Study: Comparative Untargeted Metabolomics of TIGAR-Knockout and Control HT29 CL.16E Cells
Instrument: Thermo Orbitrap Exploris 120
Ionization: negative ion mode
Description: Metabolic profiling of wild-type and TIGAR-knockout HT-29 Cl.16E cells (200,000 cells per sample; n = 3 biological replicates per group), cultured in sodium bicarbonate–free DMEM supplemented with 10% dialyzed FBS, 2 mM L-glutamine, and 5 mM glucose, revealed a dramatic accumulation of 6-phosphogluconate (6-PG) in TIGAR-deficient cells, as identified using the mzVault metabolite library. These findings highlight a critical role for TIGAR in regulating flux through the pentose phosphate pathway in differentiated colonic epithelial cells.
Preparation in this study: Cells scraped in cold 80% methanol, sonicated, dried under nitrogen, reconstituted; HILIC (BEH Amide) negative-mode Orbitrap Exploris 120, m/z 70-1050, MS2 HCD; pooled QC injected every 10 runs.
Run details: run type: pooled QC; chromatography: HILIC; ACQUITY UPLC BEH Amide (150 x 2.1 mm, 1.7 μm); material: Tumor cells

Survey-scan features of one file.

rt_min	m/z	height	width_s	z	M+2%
7.97	747.7407	4.8e5	6	-	-
7.97	604.8486	4.5e5	8	-	-
7.98	897.7031	3.1e6	6	-	-
7.98	789.4037	2.7e6	5	-	-
7.98	719.7648	2.5e6	7	-	-
7.98	908.7063	2.3e6	8	-	-
7.98	666.2803	2.0e6	7	1	-
7.98	402.8717	1.6e6	11	-	-
7.98	772.2444	1.3e6	6	2	-
7.98	790.0726	8.4e5	2	-	-
7.98	878.2085	8.3e5	5	-	-
7.98	683.7738	7.0e5	6	-	-
7.98	905.6902	4.9e5	7	-	-
7.98	788.7364	4.8e5	5	-	-
7.98	991.6580	4.4e5	8	-	-
7.98	684.1080	4.2e5	6	-	-
7.98	979.6745	4.1e5	5	-	-
7.98	844.7207	3.8e6	7	-	-
7.98	646.7892	1.2e6	8	-	-
7.98	771.2506	1.0e6	2	-	-
7.98	277.9247	8.6e5	11	-	-
7.98	696.7699	8.4e5	5	-	-
7.98	645.2902	7.8e5	2	-	-
7.98	719.0953	6.2e5	4	-	-
7.98	548.8292	5.9e5	10	-	-
7.98	614.8129	5.9e5	6	-	-
7.98	255.9427	5.6e5	8	-	-
7.98	832.7118	5.3e5	10	-	-
7.98	361.9063	5.2e5	8	-	-
7.98	168.9730	5.2e5	11	-	-
7.98	668.7637	5.0e5	6	-	-
7.98	964.6816	4.9e5	5	-	-
7.98	966.6812	4.7e5	4	-	-
7.98	786.7484	4.6e5	6	-	-
7.98	911.7012	4.6e5	3	-	-
7.98	877.2144	4.4e5	4	-	-
7.99	256.9268	4.5e6	11	-	-
7.99	1036.6530	3.7e6	8	1	-
7.99	401.3690	2.7e6	7	-	-
7.99	453.8496	2.4e6	8	1	-
7.99	732.0914	2.1e6	6	-	-
7.99	80.0118	1.6e6	16	-	-
7.99	184.9679	1.4e6	2	-	-
7.99	416.8988	1.0e6	10	-	-
7.99	979.3410	9.8e5	3	-	-
7.99	230.9475	9.0e5	10	-	-
7.99	91.6367	8.8e5	7	-	-
7.99	845.2228	8.6e5	6	-	-
7.99	508.8363	7.9e5	9	-	-
7.99	866.7167	7.2e5	2	-	-
7.99	951.1864	7.1e5	2	2	-
7.99	201.0710	5.7e5	11	-	-
7.99	387.8776	5.7e5	8	-	-
7.99	940.6874	5.1e5	4	-	-
7.99	458.8915	4.7e5	10	-	-
7.99	896.0373	4.5e5	3	-	-
7.99	343.9110	4.2e5	4	-	-
7.99	335.3979	4.1e5	9	-	-
7.99	296.9193	4.4e6	11	-	-
7.99	480.8526	3.9e6	10	-	-
7.99	468.8550	3.0e6	10	-	-
7.99	950.6851	2.2e6	7	1	-
7.99	860.0463	2.0e6	4	-	-
7.99	508.8477	2.0e6	8	-	-
7.99	719.2622	1.9e6	6	1	-
7.99	683.4392	1.9e6	6	-	-
7.99	1003.6672	1.7e6	6	-	-
7.99	792.2406	1.3e6	6	-	-
7.99	574.8196	1.2e6	8	-	-
7.99	560.3160	1.2e6	7	2	-
7.99	203.0866	1.2e6	11	-	-
7.99	754.4167	1.1e6	2	-	-
7.99	752.7539	1.1e6	5	-	-
7.99	673.7656	1.1e6	5	-	-
7.99	376.9058	1.0e6	11	-	-
7.99	654.7881	9.4e5	5	-	-
7.99	79.8627	8.9e5	7	-	-
7.99	144.9755	8.8e5	5	-	-
7.99	351.8890	8.7e5	10	-	-
7.99	898.2046	8.3e5	5	-	-
7.99	580.3124	8.0e5	5	-	-
7.99	858.7162	7.9e5	6	-	-
7.99	760.7530	7.8e5	8	-	-
7.99	852.7087	7.7e5	4	-	-
7.99	895.7022	7.5e5	4	-	-
7.99	732.4259	7.0e5	3	-	-
7.99	946.6622	6.8e5	4	-	-
7.99	84.9907	6.7e5	11	-	-
7.99	73.9758	5.7e5	6	-	-
7.99	1004.1691	5.2e5	5	-	-
7.99	813.7341	5.0e5	7	-	-
7.99	76.1976	5.0e5	8	-	-
7.99	222.9269	4.9e5	8	-	-
7.99	749.7608	4.5e5	5	-	-
7.99	894.7009	4.3e5	5	-	-
7.99	103.4106	4.1e5	8	-	-
8.00	758.7531	5.1e6	8	-	-
8.00	362.8903	4.6e6	10	-	-
8.00	402.8830	4.1e6	10	1	-
8.00	100.9856	4.0e6	7	-	-
8.00	877.7068	3.5e6	6	-	-
8.00	190.9549	3.3e6	1	-	-
8.00	983.6710	2.5e6	7	1	-
8.00	348.3867	2.4e6	7	2	-
8.00	802.7351	2.2e6	7	-	-
8.00	1014.6702	1.9e6	8	-	-
8.00	526.8283	1.9e6	7	-	-
8.00	202.9526	1.8e6	11	-	-
8.00	416.8413	1.7e6	6	-	-
8.00	633.2944	1.7e6	6	2	-
8.00	384.8751	1.3e6	11	-	-
8.00	580.8124	1.3e6	10	-	-
8.00	726.7477	1.1e6	5	2	-
8.00	522.8060	9.1e5	14	-	-
8.00	746.7430	9.1e5	4	-	-
8.00	789.7384	8.5e5	7	-	-
8.00	931.1912	7.5e5	5	-	-
8.00	653.7934	7.1e5	6	-	-
8.00	648.1178	6.6e5	5	-	-
8.00	707.7702	6.5e5	8	-	-
8.00	984.1726	6.4e5	4	2	-
8.00	825.0595	5.8e5	6	3	-
8.00	917.6993	5.3e5	5	-	-
8.00	70.3107	5.2e5	6	-	-
8.00	680.7840	5.1e5	8	-	-
8.00	734.7345	5.0e5	7	-	-
8.00	1011.6537	4.9e5	3	-	-
8.00	972.6808	4.8e5	3	-	-
8.00	498.8840	4.6e5	12	-	-
8.00	586.8171	4.6e5	3	-	-
8.00	417.8613	4.5e5	9	-	-
8.00	489.8530	4.2e5	8	-	-
8.00	719.4291	4.1e5	2	-	-
8.00	202.0788	4.0e6	12	-	-
8.00	368.3830	2.5e6	6	2	-
8.00	970.6812	2.4e6	8	-	-
8.00	314.8999	1.9e6	9	-	-
8.00	739.2585	1.7e6	8	-	-
8.00	767.4127	1.6e6	7	-	-
8.00	408.8542	1.4e6	4	-	-
8.00	230.9361	1.3e6	11	-	-
8.00	640.7796	1.2e6	6	-	-
8.00	628.7704	1.1e6	5	-	-
8.00	692.7814	1.1e6	7	-	-
8.00	840.6987	1.1e6	4	-	-
8.00	693.7620	1.0e6	4	-	-
8.00	230.9275	9.2e5	9	-	-
8.00	562.7987	8.9e5	5	-	-
8.00	845.7237	8.1e5	6	-	-
8.00	885.6944	6.8e5	5	-	-
8.00	588.7937	6.3e5	2	-	-
8.00	944.6879	6.2e5	3	-	-
8.00	587.7974	6.1e5	5	-	-
8.00	838.3899	5.7e5	7	-	-
8.00	754.7507	5.5e5	2	1	-
8.00	593.8081	5.3e5	7	-	-
8.00	735.7548	5.2e5	2	-	-
8.00	782.0758	5.1e5	4	-	-
8.00	938.6759	5.0e5	3	-	-
8.00	931.3583	4.6e5	5	-	-
8.00	688.7637	4.6e5	5	-	-
8.00	914.0237	4.3e5	2	-	-
8.00	759.4067	4.3e5	2	-	-
8.00	808.0592	4.1e5	4	-	-
8.00	456.8339	1.3e6	4	-	-
8.00	375.8685	1.1e6	3	-	-
8.00	779.7296	8.1e5	3	-	-
8.00	799.7260	6.9e5	3	1	-
8.00	404.8715	6.8e5	10	-	-
8.00	830.0492	4.7e5	2	-	-
8.00	794.7278	4.3e5	5	-	-
8.00	323.8829	4.2e5	2	-	-
8.00	847.3873	4.2e5	2	-	-
8.01	620.7835	1.1e6	2	-	-
8.01	355.8719	9.1e5	4	-	-
8.01	804.2366	6.6e5	6	-	-
8.01	384.9708	4.6e5	1	-	-
8.02	321.9145	6.1e5	8	-	-
8.02	89.0428	7.2e5	34	-	-
8.03	123.9021	1.5e6	7	-	-
8.03	178.9340	4.3e5	4	-	-
8.03	196.9942	1.4e6	2	-	-
8.04	91.0400	2.4e6	12	-	-
8.04	96.9696	9.9e5	2	-	-
8.06	162.9599	3.8e6	1	-	-
8.06	89.0244	2.3e6	4	-	-
8.06	78.9669	5.0e5	7	-	-
8.07	96.9696	1.1e6	2	-	-
8.07	514.3245	2.9e6	13	1	-
8.07	627.4087	1.9e6	14	-	-
8.07	173.9575	8.4e5	3	-	-
8.08	166.9837	7.2e5	3	-	-
8.08	78.9590	1.1e6	12	-	-
8.09	121.0138	5.3e5	3	-	-
8.09	182.9598	4.5e5	3	-	-
8.09	182.9695	4.3e5	16	-	-
8.09	401.2400	9.4e5	13	1	-
8.09	628.4122	6.3e5	14	-	-
8.09	398.1231	5.1e5	14	-	-
8.09	194.9058	2.9e6	4	-	-
8.09	132.9963	9.2e5	21	-	-
8.09	740.4927	4.8e5	12	1	10
8.10	272.8832	7.7e5	12	-	-
8.10	116.9286	1.6e6	6	-	-
8.10	197.9939	8.1e5	6	-	-
8.10	236.9528	4.4e5	14	-	-
8.11	121.0138	4.9e5	2	-	-
8.11	155.9469	1.0e6	6	-	-
8.11	188.9393	4.8e5	6	-	-
8.12	173.9575	9.0e5	3	-	-
8.12	156.9442	6.9e5	5	-	-
8.12	195.9059	5.1e5	13	1	-
8.12	194.9058	3.1e6	10	-	-
8.13	78.9668	4.8e5	4	-	-
8.13	91.0400	2.3e6	4	-	-
8.13	89.0244	2.4e6	5	-	-
8.14	71.0138	1.0e6	8	-	-
8.14	198.9917	5.2e5	2	-	-
8.15	96.9696	1.3e6	3	-	-
8.15	166.9837	1.2e6	6	-	-
8.15	121.0139	5.2e5	2	-	-
8.17	89.0244	2.4e6	2	-	-
8.17	155.9469	1.3e6	1	-	-
8.17	78.9669	5.4e5	5	-	-
8.17	193.0538	4.8e5	22	-	-
8.18	197.0931	4.7e5	9	-	-
8.19	95.9802	1.9e6	8	-	-
8.19	223.0283	9.3e5	183	-	-
8.19	120.0166	6.9e5	1	-	-
8.20	96.9696	1.4e6	4	-	-
8.20	173.9575	1.2e6	5	-	-
8.20	182.9588	4.3e5	8	-	-
8.20	182.9683	4.3e5	5	-	-
8.21	132.9963	1.1e6	6	-	-
8.21	268.1303	4.3e5	49	-	-
8.21	116.9286	1.4e6	8	-	-
8.21	155.9469	1.4e6	3	-	-
8.23	114.9363	4.3e5	12	-	-
8.24	155.9470	1.4e6	2	-	-
8.24	132.9963	1.1e6	1	-	-
8.24	121.0139	5.4e5	5	-	-
8.24	96.9696	1.2e6	6	-	-
8.29	91.0400	2.4e6	4	1	-
8.34	91.0401	2.5e6	3	-	-
8.34	239.0597	5.1e5	34	-	-
8.35	130.9312	9.5e5	1	-	-
8.35	89.0244	2.8e6	8	-	-
8.35	105.9360	9.9e5	6	-	-
8.35	125.8991	9.2e5	2	-	-
8.35	127.8973	5.0e5	3	-	-
8.36	123.9021	3.1e6	2	-	-
8.36	196.8668	2.1e6	2	-	-
8.36	216.8303	1.4e6	2	-	-
8.36	125.9003	1.2e6	3	-	-
8.36	203.8344	1.2e6	2	-	-
8.36	221.8005	9.3e5	1	-	-
8.36	205.8326	8.9e5	2	-	-
8.36	294.7651	8.0e5	1	-	-
8.36	223.7984	7.4e5	2	-	-
8.36	198.8650	5.1e5	2	-	-
8.36	292.7671	5.0e5	1	-	-
8.36	296.7631	4.4e5	1	-	-
8.36	214.8328	3.7e6	2	-	-
8.36	212.8347	3.6e6	2	-	-
8.36	114.9363	3.4e6	1	-	-
8.36	194.8686	2.1e6	2	-	-
8.36	285.7995	9.8e5	2	-	-
8.36	283.8013	8.7e5	2	-	-
8.36	303.7655	8.5e5	2	-	-
8.36	301.7675	5.7e5	2	-	-
8.36	219.8639	5.4e5	2	-	-
8.36	107.9342	4.8e5	2	-	-
8.36	305.7634	4.6e5	2	-	-
8.36	287.7978	4.3e5	2	-	-
8.36	91.0401	2.6e6	2	-	-
8.36	130.9312	1.9e6	5	-	-
8.36	205.8671	1.8e6	3	-	-
8.36	155.9470	1.6e6	6	-	-
8.36	132.9294	7.0e5	2	-	-
8.37	114.9363	3.3e6	6	-	-
8.37	203.8690	1.9e6	3	-	-
8.37	221.8621	4.6e5	2	-	-
8.37	116.9285	2.8e6	1	-	-
8.37	116.9345	1.5e6	4	-	-
8.38	164.9550	2.6e6	4	-	-
8.38	78.9668	9.6e5	2	-	-
8.38	121.0139	6.4e5	8	-	-
8.39	95.9802	4.2e6	2	-	-
8.39	77.9696	1.9e6	2	-	-
8.39	313.9310	8.4e5	13	-	-
8.39	577.4840	7.7e5	4	-	-
8.39	178.9838	2.8e6	21	-	-
8.39	71.0138	1.2e6	23	-	-
8.39	176.9359	5.4e5	5	-	-
8.40	78.9590	9.1e5	5	-	-
8.40	174.9469	6.4e5	6	-	-
8.40	294.8883	1.3e6	8	-	-
8.41	334.9385	3.5e6	8	-	-
8.41	155.9469	3.0e6	3	-	-
8.41	430.8350	1.5e6	5	-	-
8.41	208.9346	1.3e6	6	-	-
8.41	371.8676	1.1e6	6	-	-
8.41	358.9740	9.5e5	8	1	-
8.41	234.9137	8.3e5	5	-	-
8.41	372.8651	8.1e5	6	1	-
8.41	203.0866	6.8e5	13	-	-
8.41	74.9908	6.2e5	44	-	-
8.41	293.1797	5.6e5	4	-	-
8.41	210.9316	5.3e5	8	-	-
8.41	165.0408	4.8e5	40	-	-
8.41	312.8990	4.6e5	6	-	-
8.41	132.9963	2.6e6	9	-	-
8.41	166.9837	1.8e6	15	-	-
8.41	120.0166	1.6e6	7	-	-
8.41	78.9669	1.4e6	4	-	-
8.41	192.9114	1.4e6	5	-	-
8.41	236.9528	1.3e6	8	-	-
8.41	193.0538	8.4e5	9	-	-
8.41	412.8243	7.8e5	5	1	23
8.41	257.9607	7.6e5	8	-	-
8.41	409.3107	6.3e5	4	1	-
8.41	117.9287	6.1e5	8	-	-
8.41	304.9279	5.0e5	7	-	-
8.41	244.9611	4.6e5	8	-	-
8.41	212.0751	1.9e6	348	-	-
8.41	350.8598	9.0e5	7	1	-
8.41	137.0276	6.7e5	14	-	-
8.41	210.9736	5.1e5	9	-	-
8.41	174.9621	4.9e5	12	-	-
8.42	370.8681	4.2e6	6	-	-
8.42	96.9774	3.6e6	11	-	-
8.42	178.9837	3.1e6	12	1	-
8.42	91.0400	2.3e6	2	1	-
8.42	234.9214	1.4e6	9	-	-
8.42	508.8128	8.5e5	4	1	-
8.42	335.9377	7.0e5	8	-	-
8.42	316.9278	6.7e5	6	-	-
8.42	454.8715	6.6e5	6	-	-
8.42	336.9354	5.8e5	6	-	-
8.42	274.9717	4.2e5	6	-	-
8.42	272.8832	5.1e6	6	-	-
8.42	116.9286	4.9e6	5	-	-
8.42	256.9611	4.7e6	10	-	-
8.42	195.9058	3.6e6	6	-	-
8.42	221.0307	3.2e6	18	-	-
8.42	293.8911	2.1e6	6	1	9
8.42	77.9696	2.0e6	2	-	-
8.42	286.9120	1.5e6	7	-	-
8.42	197.9939	1.4e6	12	-	-
8.42	394.9046	1.4e6	7	1	-
8.42	250.9816	1.4e6	9	-	-
8.42	273.8831	1.3e6	6	-	-
8.42	176.8953	1.2e6	6	-	-
8.42	151.0068	9.7e5	8	-	-
8.42	288.9090	6.6e5	8	-	-
8.42	258.9578	6.4e5	7	-	-
8.42	487.2034	5.6e5	6	-	-
8.42	274.8804	5.6e5	7	-	-
8.42	240.8708	5.0e5	5	-	-
8.42	156.9516	4.8e5	11	-	-
8.42	474.8423	4.4e5	4	-	-
8.42	364.8885	4.1e5	5	-	-
8.42	431.8346	4.1e5	4	-	-
8.43	310.9021	2.8e6	8	-	-
8.43	173.9575	2.6e6	11	-	-
8.43	202.0788	1.9e6	28	-	-
8.43	174.9548	1.7e6	14	-	-
8.43	336.8984	8.5e5	8	1	-
8.43	328.9590	6.5e5	9	-	-
8.43	311.9017	6.1e5	7	-	-
8.43	314.9303	4.7e5	4	-	-
8.43	233.9243	2.0e6	9	-	-
8.43	209.0455	7.8e5	16	-	-
8.43	208.0649	4.7e5	9	-	-
8.44	91.0221	1.3e6	46	-	-
8.44	299.0081	9.2e5	10	-	-
8.44	198.9911	8.7e5	13	-	-
8.44	222.0303	4.4e5	10	-	-
8.45	95.9802	4.8e6	2	-	-
8.45	156.9442	1.8e6	11	-	-
8.45	299.0265	1.2e6	20	-	-
8.45	564.4131	1.4e6	23	1	-
8.45	451.3286	1.4e6	25	1	-
8.45	78.9669	1.4e6	12	-	-
8.45	96.9763	1.2e6	10	-	-
8.45	134.9731	5.4e5	24	-	-
8.46	252.9786	5.6e5	11	-	-
8.46	164.9549	2.8e6	4	1	-
8.47	95.9801	4.5e6	2	-	-
8.47	130.9312	1.8e6	3	-	-
8.48	132.9294	9.7e5	15	-	-
8.48	293.0286	8.5e5	13	-	-
8.48	116.9286	3.4e6	2	-	-
8.49	338.2450	9.3e5	25	1	-
8.50	487.3054	9.7e5	10	-	-
8.50	374.2209	8.0e5	9	-	-
8.50	535.5207	3.6e6	5	1	-
8.50	183.9675	1.7e6	7	-	-
8.50	120.0203	9.0e5	4	-	-
8.50	120.0166	1.3e6	2	-	-
